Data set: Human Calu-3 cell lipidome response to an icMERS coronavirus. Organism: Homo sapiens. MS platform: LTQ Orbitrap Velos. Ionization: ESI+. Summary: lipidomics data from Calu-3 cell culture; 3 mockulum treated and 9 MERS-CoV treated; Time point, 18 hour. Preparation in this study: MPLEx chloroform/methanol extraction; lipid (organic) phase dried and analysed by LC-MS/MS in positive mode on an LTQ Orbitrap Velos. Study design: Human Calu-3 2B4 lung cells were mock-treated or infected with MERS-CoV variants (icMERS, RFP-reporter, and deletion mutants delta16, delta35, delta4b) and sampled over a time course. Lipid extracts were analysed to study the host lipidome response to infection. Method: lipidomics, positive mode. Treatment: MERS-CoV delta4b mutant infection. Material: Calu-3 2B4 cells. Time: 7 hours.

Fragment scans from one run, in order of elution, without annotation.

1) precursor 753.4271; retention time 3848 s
MZ 339.9946 | h 219
MZ 361.3959 | h 346
MZ 379.3567 | h 999
MZ 736.2740 | h 289

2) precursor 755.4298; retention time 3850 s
MZ 340.1498 | h 150
MZ 341.1962 | h 103
MZ 342.1465 | h 228
MZ 362.4355 | h 256
MZ 363.4354 | h 251
MZ 379.4272 | h 999
MZ 381.4391 | h 657
MZ 695.5530 | h 64
MZ 737.1647 | h 118
MZ 738.3746 | h 844

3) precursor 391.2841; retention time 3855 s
MZ 71.0463 | h 116
MZ 113.0344 | h 326
MZ 148.9152 | h 999
MZ 166.9262 | h 245
MZ 260.9902 | h 193
MZ 279.1233 | h 974
MZ 294.2510 | h 166
MZ 373.2990 | h 130

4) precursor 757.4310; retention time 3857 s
MZ 341.0745 | h 134
MZ 361.3633 | h 133
MZ 368.3533 | h 154
MZ 381.4529 | h 861
MZ 697.5934 | h 513
MZ 698.6021 | h 229
MZ 699.7164 | h 129
MZ 713.7332 | h 188
MZ 739.0497 | h 140
MZ 740.3503 | h 999

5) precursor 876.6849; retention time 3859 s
MZ 183.9811 | h 455
MZ 691.7272 | h 69
MZ 734.7241 | h 120
MZ 735.6913 | h 999
MZ 816.6609 | h 143
MZ 817.6952 | h 83
MZ 832.6782 | h 126
MZ 833.6768 | h 120

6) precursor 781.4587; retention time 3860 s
MZ 120.9660 | h 224
MZ 146.9817 | h 289
MZ 164.0083 | h 510
MZ 184.0733 | h 311
MZ 656.6226 | h 999
MZ 657.6289 | h 170
MZ 661.6123 | h 165
MZ 683.5931 | h 179
MZ 737.5446 | h 576
MZ 738.5480 | h 434

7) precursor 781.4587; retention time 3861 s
MZ 639.6454 | h 388
MZ 640.6639 | h 999
MZ 655.8132 | h 169
MZ 656.7190 | h 991
MZ 657.7048 | h 223
MZ 683.6300 | h 324
MZ 721.5571 | h 340
MZ 722.5536 | h 190
MZ 737.6364 | h 718
MZ 738.6000 | h 476

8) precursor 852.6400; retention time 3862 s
MZ 184.0733 | h 999
MZ 425.3991 | h 207
MZ 711.6286 | h 232

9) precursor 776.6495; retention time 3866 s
MZ 184.0008 | h 999
MZ 184.9865 | h 112
MZ 371.1127 | h 48
MZ 392.3680 | h 87
MZ 591.6511 | h 108
MZ 635.6974 | h 151

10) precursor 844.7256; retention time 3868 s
MZ 183.9845 | h 999
MZ 184.9543 | h 129
MZ 659.6317 | h 636
MZ 682.7377 | h 955
MZ 785.5666 | h 151
MZ 801.7263 | h 54
MZ 826.8207 | h 247

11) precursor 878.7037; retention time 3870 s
MZ 184.0735 | h 301
MZ 878.7061 | h 999

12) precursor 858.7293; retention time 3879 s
MZ 184.0110 | h 175
MZ 385.3480 | h 89
MZ 474.3777 | h 366
MZ 496.4059 | h 93
MZ 659.7371 | h 97
MZ 673.6642 | h 188
MZ 717.7039 | h 204
MZ 815.5712 | h 999
MZ 816.5521 | h 130
MZ 840.7401 | h 320

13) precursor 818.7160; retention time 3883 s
MZ 184.0255 | h 999
MZ 184.9942 | h 175
MZ 800.8267 | h 131

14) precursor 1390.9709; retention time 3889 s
MZ 635.8290 | h 346
MZ 754.1381 | h 500
MZ 863.7583 | h 512
MZ 878.8407 | h 446
MZ 1106.0137 | h 472
MZ 1195.5029 | h 579
MZ 1313.4564 | h 438
MZ 1332.2616 | h 350
MZ 1348.3733 | h 481
MZ 1372.4828 | h 999

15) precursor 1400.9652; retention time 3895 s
MZ 382.1685 | h 393
MZ 648.4408 | h 659
MZ 778.9381 | h 433
MZ 824.7689 | h 512
MZ 876.1246 | h 478
MZ 879.2191 | h 461
MZ 1315.3505 | h 455
MZ 1340.4368 | h 631
MZ 1342.3033 | h 516
MZ 1382.4412 | h 999

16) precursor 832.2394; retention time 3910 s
MZ 149.0449 | h 259
MZ 184.0734 | h 358
MZ 221.0845 | h 461
MZ 281.0513 | h 451
MZ 285.0098 | h 192
MZ 299.0619 | h 303
MZ 341.0179 | h 244
MZ 355.0703 | h 999
MZ 359.0289 | h 178
MZ 415.0371 | h 235

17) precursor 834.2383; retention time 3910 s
MZ 149.0447 | h 484
MZ 184.0732 | h 367
MZ 221.0843 | h 662
MZ 225.0430 | h 217
MZ 281.0513 | h 452
MZ 283.0487 | h 222
MZ 299.0617 | h 350
MZ 355.0700 | h 999
MZ 356.0708 | h 479
MZ 357.0676 | h 687

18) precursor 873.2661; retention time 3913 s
MZ 184.0323 | h 440
MZ 185.0229 | h 112
MZ 599.6641 | h 701
MZ 687.6973 | h 415
MZ 688.7277 | h 107
MZ 813.6772 | h 999
MZ 814.6848 | h 462
MZ 830.4843 | h 110
MZ 854.8325 | h 213
MZ 855.7628 | h 256

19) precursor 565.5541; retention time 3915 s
MZ 126.9931 | h 183
MZ 155.0457 | h 238
MZ 169.0691 | h 290
MZ 183.0966 | h 249
MZ 197.1998 | h 196
MZ 239.1865 | h 171
MZ 253.1848 | h 440
MZ 291.2406 | h 507
MZ 297.2812 | h 454
MZ 309.2732 | h 999

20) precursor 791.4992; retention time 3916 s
MZ 183.9919 | h 213
MZ 322.0189 | h 194
MZ 417.4583 | h 471
MZ 435.4534 | h 999
MZ 605.6107 | h 126
MZ 606.6562 | h 620
MZ 645.7101 | h 116
MZ 667.7062 | h 131
MZ 773.9145 | h 143
MZ 774.5584 | h 171

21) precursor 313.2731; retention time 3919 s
MZ 81.0367 | h 220
MZ 83.0332 | h 214
MZ 95.0336 | h 305
MZ 97.0410 | h 161
MZ 109.0192 | h 295
MZ 123.0499 | h 215
MZ 137.1563 | h 146
MZ 221.2039 | h 124
MZ 239.1487 | h 857
MZ 257.2301 | h 999

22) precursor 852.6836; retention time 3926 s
MZ 184.0067 | h 999
MZ 660.7319 | h 43
MZ 672.7742 | h 543
MZ 674.8636 | h 52
MZ 690.7388 | h 218
MZ 711.7048 | h 828
MZ 792.6918 | h 591
MZ 793.6741 | h 568

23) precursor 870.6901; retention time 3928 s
MZ 184.0374 | h 999
MZ 685.7838 | h 71
MZ 811.7992 | h 58
MZ 812.8433 | h 56
MZ 853.0364 | h 66

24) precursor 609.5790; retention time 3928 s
MZ 268.3001 | h 999
MZ 269.3034 | h 322
MZ 286.3104 | h 47
MZ 340.3577 | h 327
MZ 341.3606 | h 137
MZ 590.6234 | h 84
MZ 591.6273 | h 99

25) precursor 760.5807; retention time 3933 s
MZ 184.0005 | h 999
MZ 364.2706 | h 68
MZ 369.3576 | h 47
MZ 392.2971 | h 214
MZ 420.3321 | h 105
MZ 448.4039 | h 226
MZ 619.6494 | h 98
MZ 742.7135 | h 84

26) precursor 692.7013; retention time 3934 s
MZ 184.0103 | h 670
MZ 508.6511 | h 82
MZ 577.6502 | h 159
MZ 632.7317 | h 91
MZ 634.8331 | h 772
MZ 656.6940 | h 90
MZ 657.8004 | h 176
MZ 674.2434 | h 119
MZ 674.9391 | h 999
MZ 675.6945 | h 952

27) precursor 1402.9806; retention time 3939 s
MZ 575.5933 | h 285
MZ 576.5537 | h 362
MZ 753.5673 | h 563
MZ 755.4592 | h 495
MZ 756.4935 | h 999
MZ 820.6361 | h 272
MZ 827.5083 | h 281
MZ 879.0140 | h 411
MZ 1084.1375 | h 299
MZ 1359.7424 | h 327

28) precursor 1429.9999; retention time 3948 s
MZ 576.6595 | h 282
MZ 601.6031 | h 187
MZ 602.5966 | h 474
MZ 827.5646 | h 375
MZ 832.8956 | h 381
MZ 836.7461 | h 211
MZ 851.6255 | h 207
MZ 853.6080 | h 472
MZ 1010.8641 | h 185
MZ 1411.9934 | h 999

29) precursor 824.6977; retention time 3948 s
MZ 146.9819 | h 291
MZ 184.0735 | h 999
MZ 185.0770 | h 67
MZ 549.4869 | h 50
MZ 619.6020 | h 297
MZ 641.5849 | h 164
MZ 765.5762 | h 612

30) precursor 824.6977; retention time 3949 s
MZ 184.0003 | h 45
MZ 549.5506 | h 446
MZ 551.4824 | h 133
MZ 553.5118 | h 111
MZ 579.5188 | h 52
MZ 765.6630 | h 999
MZ 807.7561 | h 87

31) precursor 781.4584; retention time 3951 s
MZ 340.0149 | h 185
MZ 389.4118 | h 440
MZ 407.4196 | h 999
MZ 656.7876 | h 41
MZ 764.3466 | h 237

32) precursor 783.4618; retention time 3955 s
MZ 340.0053 | h 236
MZ 389.4144 | h 427
MZ 390.4271 | h 376
MZ 391.4443 | h 391
MZ 407.4309 | h 999
MZ 408.4764 | h 858
MZ 409.4429 | h 709
MZ 723.5742 | h 315
MZ 765.6302 | h 301
MZ 766.4907 | h 468

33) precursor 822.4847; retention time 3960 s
MZ 183.9616 | h 999
MZ 763.6366 | h 698
MZ 779.5865 | h 62
MZ 804.8344 | h 91

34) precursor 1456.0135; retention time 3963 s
MZ 602.6371 | h 999
MZ 604.6627 | h 445
MZ 851.6787 | h 919
MZ 852.5724 | h 561
MZ 853.6206 | h 669
MZ 877.4717 | h 492
MZ 879.7587 | h 998
MZ 881.7223 | h 421
MZ 1019.8759 | h 459
MZ 1438.2925 | h 585

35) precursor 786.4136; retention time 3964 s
MZ 184.0734 | h 999
MZ 339.2894 | h 150
MZ 367.3215 | h 41
MZ 392.2924 | h 42
MZ 395.3521 | h 272
MZ 786.4139 | h 113

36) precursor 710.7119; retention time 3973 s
MZ 411.4363 | h 682
MZ 439.3840 | h 568
MZ 465.5155 | h 655
MZ 467.4062 | h 316
MZ 493.5582 | h 669
MZ 521.5762 | h 695
MZ 549.6433 | h 425
MZ 652.7925 | h 539
MZ 692.7332 | h 593
MZ 693.6820 | h 999

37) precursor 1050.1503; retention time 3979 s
MZ 524.5765 | h 513
MZ 525.5799 | h 999
MZ 526.5831 | h 501

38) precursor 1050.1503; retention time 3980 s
MZ 524.7133 | h 617
MZ 525.6375 | h 999
MZ 526.5847 | h 412

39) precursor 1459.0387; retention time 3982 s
MZ 602.7164 | h 384
MZ 853.6366 | h 565
MZ 857.5385 | h 999
MZ 858.6221 | h 581
MZ 867.3296 | h 398
MZ 871.9713 | h 450
MZ 875.7019 | h 366
MZ 876.5245 | h 863
MZ 885.7128 | h 448
MZ 1441.0349 | h 717

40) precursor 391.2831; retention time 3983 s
MZ 113.0655 | h 266
MZ 148.9901 | h 984
MZ 167.0022 | h 227
MZ 261.0101 | h 151
MZ 278.3180 | h 44
MZ 279.2375 | h 999
MZ 373.4199 | h 121

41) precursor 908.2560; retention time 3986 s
MZ 149.0449 | h 570
MZ 184.0733 | h 999
MZ 221.0845 | h 882
MZ 225.0431 | h 450
MZ 281.0514 | h 544
MZ 341.0175 | h 693
MZ 355.0701 | h 896
MZ 356.0703 | h 407
MZ 357.0670 | h 477
MZ 359.0287 | h 529

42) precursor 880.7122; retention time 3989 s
MZ 183.9742 | h 602
MZ 185.0023 | h 52
MZ 739.7286 | h 999
MZ 820.9405 | h 48
MZ 821.7076 | h 121
MZ 862.9469 | h 53

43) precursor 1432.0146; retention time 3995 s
MZ 604.7697 | h 369
MZ 729.7075 | h 397
MZ 853.6190 | h 540
MZ 857.5724 | h 999
MZ 907.1356 | h 459
MZ 1062.2534 | h 435
MZ 1078.9180 | h 368
MZ 1192.0599 | h 457
MZ 1413.5255 | h 813
MZ 1414.4069 | h 850

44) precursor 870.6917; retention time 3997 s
MZ 184.0079 | h 999
MZ 685.7740 | h 49
MZ 729.7314 | h 54
MZ 811.7393 | h 79
MZ 852.2327 | h 65
MZ 852.9358 | h 142

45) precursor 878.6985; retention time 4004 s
MZ 183.9616 | h 999
MZ 604.6501 | h 393
MZ 737.7673 | h 59
MZ 818.8071 | h 266
MZ 819.7029 | h 258

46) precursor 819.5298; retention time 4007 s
MZ 183.9864 | h 614
MZ 185.0073 | h 135
MZ 321.9824 | h 170
MZ 445.5032 | h 535
MZ 463.4575 | h 999
MZ 634.7750 | h 54
MZ 759.5607 | h 45
MZ 800.8751 | h 89
MZ 801.9378 | h 113
MZ 802.6927 | h 102

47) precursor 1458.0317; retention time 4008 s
MZ 603.6344 | h 524
MZ 604.5850 | h 554
MZ 851.5359 | h 766
MZ 852.6611 | h 606
MZ 853.6492 | h 548
MZ 878.7223 | h 533
MZ 879.6414 | h 999
MZ 880.6455 | h 638
MZ 881.7166 | h 510
MZ 1440.3662 | h 609

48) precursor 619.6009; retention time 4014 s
MZ 268.2751 | h 334
MZ 269.3115 | h 111
MZ 281.1489 | h 94
MZ 345.3747 | h 466
MZ 363.3683 | h 999
MZ 368.4337 | h 651
MZ 369.4155 | h 284
MZ 373.3923 | h 156
MZ 391.4174 | h 265
MZ 601.6514 | h 338

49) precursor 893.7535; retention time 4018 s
MZ 146.9819 | h 71
MZ 184.0733 | h 999
MZ 185.0768 | h 103
MZ 524.5766 | h 102
MZ 710.6130 | h 63

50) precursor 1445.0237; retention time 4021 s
MZ 825.4934 | h 176
MZ 867.5100 | h 162
MZ 869.5520 | h 240
MZ 905.9253 | h 189
MZ 1013.6992 | h 229
MZ 1280.8530 | h 165
MZ 1384.5154 | h 320
MZ 1426.4948 | h 672
MZ 1427.3040 | h 999
MZ 1445.0338 | h 558

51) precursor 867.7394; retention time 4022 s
MZ 183.9968 | h 83
MZ 684.7485 | h 60
MZ 726.8721 | h 102
MZ 743.7524 | h 97
MZ 782.7684 | h 155
MZ 807.7684 | h 160
MZ 808.7467 | h 999
MZ 809.6103 | h 41
MZ 824.7816 | h 57
MZ 849.9183 | h 89

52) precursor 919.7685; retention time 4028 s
MZ 550.6369 | h 277
MZ 639.3198 | h 281
MZ 663.6442 | h 150
MZ 832.7664 | h 204
MZ 837.8690 | h 337
MZ 859.8448 | h 999
MZ 860.7219 | h 694
MZ 901.3521 | h 375
MZ 902.0629 | h 426
MZ 902.7224 | h 186

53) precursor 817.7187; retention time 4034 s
MZ 184.0136 | h 999
MZ 184.9958 | h 61
MZ 676.7730 | h 152
MZ 799.8635 | h 128

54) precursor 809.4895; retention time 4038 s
MZ 340.0828 | h 150
MZ 417.5046 | h 485
MZ 435.5189 | h 999
MZ 792.5304 | h 190

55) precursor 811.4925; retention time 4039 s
MZ 339.9579 | h 226
MZ 417.4874 | h 480
MZ 418.4603 | h 341
MZ 419.4876 | h 467
MZ 435.4916 | h 999
MZ 436.4790 | h 686
MZ 437.5101 | h 981
MZ 751.5977 | h 460
MZ 752.6136 | h 447
MZ 794.2826 | h 576

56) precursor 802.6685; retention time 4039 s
MZ 184.0014 | h 999
MZ 661.7163 | h 110

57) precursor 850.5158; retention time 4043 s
MZ 146.9817 | h 316
MZ 184.0732 | h 999
MZ 645.6172 | h 174
MZ 667.5995 | h 173
MZ 791.5920 | h 471

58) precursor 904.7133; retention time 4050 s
MZ 183.9874 | h 613
MZ 579.5058 | h 175
MZ 581.6146 | h 141
MZ 603.5851 | h 458
MZ 629.6484 | h 999
MZ 844.1703 | h 143
MZ 844.8591 | h 489
MZ 845.8033 | h 534
MZ 887.0351 | h 133
MZ 887.8954 | h 308

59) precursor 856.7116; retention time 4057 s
MZ 184.0023 | h 999
MZ 715.8457 | h 62
MZ 839.0399 | h 53

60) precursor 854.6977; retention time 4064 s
MZ 183.9870 | h 999
MZ 504.4718 | h 48
MZ 794.8039 | h 57
MZ 795.7337 | h 210
MZ 836.9711 | h 57
